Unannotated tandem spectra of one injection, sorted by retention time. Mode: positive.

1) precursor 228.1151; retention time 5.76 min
strong (>30%): 156.972 209.193 223.100
medium (5-30%): 137.129 182.959

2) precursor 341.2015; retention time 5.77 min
strong (>30%): 339.194
medium (5-30%): 105.035 217.099 240.104 241.217 245.241 262.273 275.217 295.206 297.201 301.213 302.169 311.184 339.283

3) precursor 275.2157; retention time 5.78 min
strong (>30%): 183.174 257.210
medium (5-30%): 123.117 183.226 184.164 185.177 195.126 229.197 240.178 257.243 258.218
weak (<5%): 259.187 260.260

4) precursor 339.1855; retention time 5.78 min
strong (>30%): 95.083 181.083 228.133 295.211 296.210 319.223 337.173 337.206 337.266
medium (5-30%): 320.263

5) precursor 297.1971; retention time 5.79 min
strong (>30%): 100.084 109.101 203.008 205.135 225.160 227.113 227.184 253.266 256.120 271.168 277.214 278.213 279.226 295.188 295.311
medium (5-30%): 151.151 235.191 243.134

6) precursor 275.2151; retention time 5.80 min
strong (>30%): 183.174 257.211
medium (5-30%): 95.085 109.100 184.177 201.184 258.213
weak (<5%): 83.087 165.164 242.212

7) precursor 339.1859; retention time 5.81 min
strong (>30%): 103.075 143.009 297.203 298.204 302.232 323.196
medium (5-30%): 231.216 270.106 295.205 297.071 299.200 301.224 302.207 303.199 319.208 320.238 329.213 331.184 337.173 337.226
weak (<5%): 302.866

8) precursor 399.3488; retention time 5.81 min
strong (>30%): 151.093 296.295 319.283
medium (5-30%): 89.060 99.112 102.067 133.090 231.050 281.242 291.135 293.165 294.162 297.207 297.297 313.160 320.258 320.283 321.175 337.129 341.218 359.173 380.310

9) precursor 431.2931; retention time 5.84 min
strong (>30%): 294.194 294.697 314.704 331.178
medium (5-30%): 112.033 155.097 159.121 183.176 203.110 223.046 239.131 257.163 295.195 297.193 315.207 325.128 332.185 349.182 367.139 373.209 416.126 429.316

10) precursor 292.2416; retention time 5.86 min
strong (>30%): 183.174 257.208 275.223
medium (5-30%): 95.083 109.101 112.024 149.143 163.147 165.162 195.159 201.182 201.251 214.122 239.133 257.145 258.214 260.101 265.155 276.221 277.229
weak (<5%): 233.188 241.054

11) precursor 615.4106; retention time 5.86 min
strong (>30%): 297.204 341.210
medium (5-30%): 133.088 177.112 221.138 298.204 323.199 342.213 343.185 343.220 382.232
weak (<5%): 143.092 245.121 293.204 324.201 339.228 341.256 355.885 596.442 612.396 613.457 615.407

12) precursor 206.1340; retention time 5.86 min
strong (>30%): 146.974 188.002
medium (5-30%): 97.099 109.105 158.093 164.981 170.113 174.980 188.133 190.000

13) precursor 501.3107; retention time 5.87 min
strong (>30%): 89.061 187.148 228.123 409.306 410.304 424.367 498.397
medium (5-30%): 125.135 163.105 175.149 188.153 247.172 248.173 269.147 349.284 396.309 413.293 455.325 483.316 484.305 498.420 499.402

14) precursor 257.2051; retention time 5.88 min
strong (>30%): 89.058 95.088 151.141 201.160 203.182 205.945 218.068 238.227 239.172 239.233 240.196
medium (5-30%): 173.153

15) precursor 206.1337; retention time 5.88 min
strong (>30%): 103.074 170.115 188.124
medium (5-30%): 189.237

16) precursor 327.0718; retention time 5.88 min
strong (>30%): 152.059 215.032 220.122 228.093 230.104 231.224 233.030 251.042 307.205 309.279 311.168 325.238
medium (5-30%): 281.124 281.183

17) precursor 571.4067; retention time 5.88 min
strong (>30%): 177.110 270.241 297.201 298.209
medium (5-30%): 87.044 121.104 133.085 147.076 171.059 173.091 175.131 198.220 231.175 298.254 344.243 347.181 393.215 506.338 520.314 542.311 552.419 569.254

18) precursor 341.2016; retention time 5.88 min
strong (>30%): 95.087 143.006 279.223 323.199 324.136 339.224
medium (5-30%): 98.985 143.072 228.128 270.197 275.186 297.143 299.145 301.213 302.214 313.201 323.156 324.201 327.072 339.187 339.259 339.347

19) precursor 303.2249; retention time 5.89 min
strong (>30%): 109.100 179.106 193.121 257.227 301.215
medium (5-30%): 110.105 123.117 124.119 133.101 135.117 148.119 149.132 160.119 173.132 180.113 201.159 202.168 219.139 247.167 255.208 256.214 285.227

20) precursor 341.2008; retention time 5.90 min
strong (>30%): 339.212
medium (5-30%): 98.983 123.112 183.113 205.154 229.190 249.128 264.204 275.177 296.259 304.230 305.277 323.195 323.263 334.225
weak (<5%): 339.656

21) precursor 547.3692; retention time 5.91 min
strong (>30%): 115.962 116.070 133.085 157.985 161.105 177.111 182.129 209.106 221.074 228.122 296.695 340.220 341.202 414.192 468.389 469.401 495.274 504.098 526.992 527.184 545.311 545.353

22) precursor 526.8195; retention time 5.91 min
strong (>30%): 105.074 133.086 139.107 177.095 177.126 191.104 191.126 210.117 219.158 230.224 237.168 256.111 265.174 340.219 349.178 445.286 485.286 507.326 508.381 518.841 524.352 525.231

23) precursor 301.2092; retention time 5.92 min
strong (>30%): 109.098 133.106 135.118 146.103 179.106 193.118 225.096 252.980 255.210 260.171
medium (5-30%): 95.084 123.115 137.132 149.056 157.107 159.116 187.838 225.160 229.154 235.127 241.244 245.150

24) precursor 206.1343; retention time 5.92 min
strong (>30%): 129.070 145.930 170.118 188.117 188.134

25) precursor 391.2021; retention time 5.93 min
strong (>30%): 311.254
medium (5-30%): 125.094 135.113 157.101 167.038 194.162 196.098 213.131 240.231 241.237 257.190 262.916 263.240 285.220 312.264 313.176 313.267 319.177 327.093 331.136 369.142 389.339

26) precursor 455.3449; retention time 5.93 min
strong (>30%): 115.070 133.086 147.118 229.187 235.162 253.170 256.962 268.066 307.249 315.238 324.103 350.159 353.256 359.194 373.211 387.152 407.310 410.349 413.184 414.121 421.155 437.345

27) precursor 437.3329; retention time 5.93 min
strong (>30%): 89.053 105.034 119.084 127.074 133.082 141.096 177.166 189.048 189.164 203.149 213.040 230.218 257.243 270.239 319.229 338.785 342.196 349.192 351.188 423.298 435.267
medium (5-30%): 395.160

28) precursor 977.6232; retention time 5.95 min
strong (>30%): 341.207
medium (5-30%): 342.212 659.427 660.433
weak (<5%): 382.234 413.187 661.430

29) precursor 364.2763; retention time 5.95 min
strong (>30%): 319.223 320.232
medium (5-30%): 179.078 243.199 253.193 254.185 255.209 256.209 273.224 300.188 301.212 309.171 317.203 319.132 323.192 339.220 343.157 345.174 346.286 364.279
weak (<5%): 162.144 233.137

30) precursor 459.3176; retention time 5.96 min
strong (>30%): 456.330 457.330
medium (5-30%): 240.237 363.303 457.225
weak (<5%): 140.067 169.023 177.111 223.101 223.165 226.222 299.186 320.190 320.239 330.705 342.201 364.306 388.100 452.779 457.183 457.277 457.781

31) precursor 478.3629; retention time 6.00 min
strong (>30%): 240.231
medium (5-30%): 212.233 241.236 434.348
weak (<5%): 435.345 450.377

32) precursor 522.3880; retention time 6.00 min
strong (>30%): 240.230
medium (5-30%): 241.235 478.369 479.378
weak (<5%): 133.086 212.237 494.402

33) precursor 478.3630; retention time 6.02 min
strong (>30%): 240.231
medium (5-30%): 241.235 434.344
weak (<5%): 212.237 355.284 399.311 450.382

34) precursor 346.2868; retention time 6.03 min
strong (>30%): 240.231
medium (5-30%): 212.238 241.234 254.243 318.310
weak (<5%): 114.135 123.119 174.138 213.238 267.238 302.269 303.223 319.307 320.307 331.198 335.181

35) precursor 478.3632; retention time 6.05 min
strong (>30%): 240.230 241.237 399.310
medium (5-30%): 221.155 224.068 260.111 261.147 278.230 283.251 309.279 310.032 319.302 327.175 335.131 362.104 397.148 397.288 400.320 401.154 434.352 435.235 476.319

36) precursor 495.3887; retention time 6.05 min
strong (>30%): 254.248
medium (5-30%): 240.231 241.236 255.249 448.363 450.375 451.200 478.373 479.372 492.388 493.390
weak (<5%): 105.075 228.116 242.252 255.155 256.251 283.186 294.236 355.280 452.201 493.291 493.771

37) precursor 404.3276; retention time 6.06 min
strong (>30%): 254.248
medium (5-30%): 255.252

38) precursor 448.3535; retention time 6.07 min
strong (>30%): 254.247
medium (5-30%): 255.251
weak (<5%): 212.237 404.337

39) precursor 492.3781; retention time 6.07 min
strong (>30%): 254.247
medium (5-30%): 255.249 451.204
weak (<5%): 239.169 448.356

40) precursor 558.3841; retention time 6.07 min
strong (>30%): 133.088 134.114 181.060 191.106 205.215 221.144 233.185 253.144 259.118 277.096 277.215 305.156 309.201 371.198 403.213 471.355 501.250 512.829 515.362 547.897 556.367 556.452

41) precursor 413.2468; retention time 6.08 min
strong (>30%): 151.095 333.300
medium (5-30%): 90.060 141.065 231.049 268.267 334.301 379.182
weak (<5%): 93.069 127.145 133.088 134.088 181.193 217.007 228.119 309.149 333.256 334.407 356.144 371.155 395.288 397.189

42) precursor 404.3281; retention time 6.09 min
strong (>30%): 254.247
medium (5-30%): 104.947 229.059 255.248 268.988 362.329
weak (<5%): 109.100 169.014 193.004 210.058 215.143 225.145 253.143 281.240 325.181 325.217 325.266 326.266 341.172 343.225 363.168 386.283

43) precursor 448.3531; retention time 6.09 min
strong (>30%): 254.247
medium (5-30%): 129.054 195.116 212.235 255.256 281.112 301.207 337.261 343.215 383.305 393.148 406.362 407.173 437.173
weak (<5%): 216.071 240.227 245.007 402.252 402.271 404.345 425.184 426.131

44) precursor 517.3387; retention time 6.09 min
strong (>30%): 457.330 471.346 472.352
medium (5-30%): 153.091 175.146 185.130 187.145 189.165 201.165 237.184 247.170 393.313 394.320 411.325 421.345 425.336 426.347 439.317 440.324 458.341 514.370 515.363

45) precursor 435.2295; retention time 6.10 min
strong (>30%): 355.282 356.283
medium (5-30%): 133.086 240.226
weak (<5%): 96.994 113.124 155.095 164.081 221.145 228.115 236.134 243.180 249.036 351.148 355.242 355.374 356.237 357.292 375.225 391.156 430.246 433.254

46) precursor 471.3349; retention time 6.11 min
strong (>30%): 95.085 177.113 187.146 201.165 205.158 219.174 247.170 377.322 407.328 408.328 425.342 435.330 453.336 454.337
medium (5-30%): 133.088 161.133 189.162 199.146 203.175 273.187 359.203 436.322

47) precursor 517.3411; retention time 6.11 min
strong (>30%): 438.383 457.217 471.344
medium (5-30%): 103.077 129.037 187.148 201.167 233.152 237.185 393.325 411.327 421.349 422.355 425.343 426.338 437.243 439.321 457.345 458.337 472.356 515.258 515.363

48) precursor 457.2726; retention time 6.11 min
strong (>30%): 377.326
medium (5-30%): 133.085 195.121 378.334 457.272
weak (<5%): 116.066 134.090 176.113 177.114 189.163 190.173 191.181 195.097 196.124 210.118 247.173 251.195 279.219 313.213 351.145 379.337 437.334

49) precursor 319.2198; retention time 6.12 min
strong (>30%): 97.990 121.098 133.083 147.118 151.091 165.127 199.148 205.126 225.060 247.147 255.209 257.222 263.163 271.212 273.217 274.224 275.263 301.219 317.170 317.213
medium (5-30%): 194.141 283.209

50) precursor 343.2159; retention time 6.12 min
strong (>30%): 163.074 325.214 325.236 341.210
medium (5-30%): 105.031 127.111 211.027 239.179 240.242 266.174 272.166 315.214 323.243 341.300

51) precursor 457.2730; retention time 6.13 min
strong (>30%): 377.325
medium (5-30%): 195.123 378.331 379.337
weak (<5%): 133.088 196.129 219.138 247.166 378.294 379.296

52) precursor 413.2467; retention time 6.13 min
strong (>30%): 151.096 333.299
medium (5-30%): 89.060 133.086 319.283 334.300
weak (<5%): 81.065 85.101 109.101 119.083 127.146 151.068 189.131 228.128 231.049 271.271 296.309 319.314 331.164 343.284 375.294 382.116

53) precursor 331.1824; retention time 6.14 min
strong (>30%): 203.105 204.107
medium (5-30%): 99.114 133.075 151.105 159.112 189.075 203.068 207.213 211.114 215.104 226.096 229.118 241.116 243.135 265.218 270.128 273.224 282.145 285.183 286.190 296.228

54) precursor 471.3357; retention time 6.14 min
strong (>30%): 195.125 377.326 454.343
medium (5-30%): 85.098 133.084 135.114 143.108 151.094 161.110 175.145 177.156 201.166 235.171 261.184 328.169 367.259 399.277 407.335 409.302 453.342 455.353 469.358

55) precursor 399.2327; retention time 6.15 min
strong (>30%): 151.096 319.283
medium (5-30%): 89.059 133.084 152.101 320.285
weak (<5%): 85.101 112.121 213.224 299.161 321.287 383.280 397.317

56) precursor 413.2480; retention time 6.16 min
strong (>30%): 151.095 333.301 334.301
medium (5-30%): 231.056 319.292 372.166
weak (<5%): 99.113 105.061 133.083 134.090 152.960 165.093 175.092 183.208 269.188 272.157 366.163 373.145 378.232 397.190 411.243 413.249

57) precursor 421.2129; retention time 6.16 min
strong (>30%): 341.266
medium (5-30%): 316.307 325.265 342.262 343.268 395.263
weak (<5%): 297.237 309.185 311.163 321.241 344.711 360.259 382.193 419.236 419.273

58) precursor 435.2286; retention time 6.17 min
strong (>30%): 355.280 356.288
medium (5-30%): 223.136 243.156 334.299
weak (<5%): 125.131 133.084 153.125 228.121 253.294 312.246 349.179 350.321 355.331 355.668 357.244 357.290 367.155 391.157 419.310 422.146

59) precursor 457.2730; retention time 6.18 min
strong (>30%): 377.326
medium (5-30%): 133.084 195.122 378.330
weak (<5%): 177.114 363.311 374.172 379.336 380.336

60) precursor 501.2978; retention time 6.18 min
strong (>30%): 421.354
medium (5-30%): 127.146 133.085 177.113 239.147 419.236 422.354
weak (<5%): 89.057 173.130 175.093 195.121 240.153 257.077 267.117 271.258 291.235 315.295 407.342 422.426 423.369 484.250 499.325

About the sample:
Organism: Homo sapiens
Instrument: maXis
Preparation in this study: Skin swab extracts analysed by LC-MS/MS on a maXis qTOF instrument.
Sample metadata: material: skin swab extract
Study: skin swabs
Accession: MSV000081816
